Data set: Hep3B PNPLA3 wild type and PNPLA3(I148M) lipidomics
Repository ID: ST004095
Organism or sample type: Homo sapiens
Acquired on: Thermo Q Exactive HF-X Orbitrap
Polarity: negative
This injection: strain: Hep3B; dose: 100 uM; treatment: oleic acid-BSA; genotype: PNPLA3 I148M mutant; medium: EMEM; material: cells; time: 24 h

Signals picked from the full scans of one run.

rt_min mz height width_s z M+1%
20.39 273.9802 5.3e4 5 - -
20.39 265.9505 4.7e4 18 - -
20.39 203.9286 4.6e4 18 - -
20.39 797.6029 4.3e4 19 - -
20.39 471.4040 4.3e4 22 - -
20.39 215.1285 4.2e4 17 - -
20.39 297.0590 4.2e4 19 - -
20.40 378.9183 3.4e5 22 1 7
20.40 248.9449 2.7e5 22 - -
20.40 504.9364 2.1e5 7 - -
20.40 583.5304 1.8e5 22 - -
20.40 402.9845 1.6e5 20 - -
20.40 332.9219 1.5e5 21 - -
20.40 556.5016 1.2e5 21 1 26
20.40 735.5813 9.2e4 14 1 50
20.40 588.8975 8.6e4 7 - -
20.40 407.1686 6.1e4 22 - -
20.40 367.9606 5.6e4 18 - -
20.40 430.9288 5.4e4 19 - -
20.40 372.9019 4.8e4 15 - -
20.40 297.2434 4.5e4 73 - -
20.42 1433.0286 5.1e4 14 - -
20.42 230.9313 5.0e4 21 - -
20.42 748.6194 4.0e4 21 - -
20.44 915.7671 8.8e4 5 1 85
20.44 371.9010 5.2e4 23 - -
20.46 356.1440 4.8e4 22 - -
20.46 328.9977 4.5e4 15 - -
20.48 249.0367 1.4e5 11 - -
20.48 980.7997 8.1e4 5 - -
20.48 890.7553 4.4e4 4 - -
20.49 204.9699 1.8e5 21 - -
20.49 446.9057 1.7e5 20 - -
20.49 357.0112 7.3e4 23 - -
20.49 977.7821 6.7e4 4 - -
20.49 640.5953 5.0e4 21 - -
20.50 527.4668 3.1e5 22 1 39
20.50 249.0287 1.6e5 12 - -
20.50 334.9972 1.6e5 22 - -
20.50 656.8851 8.0e4 9 - -
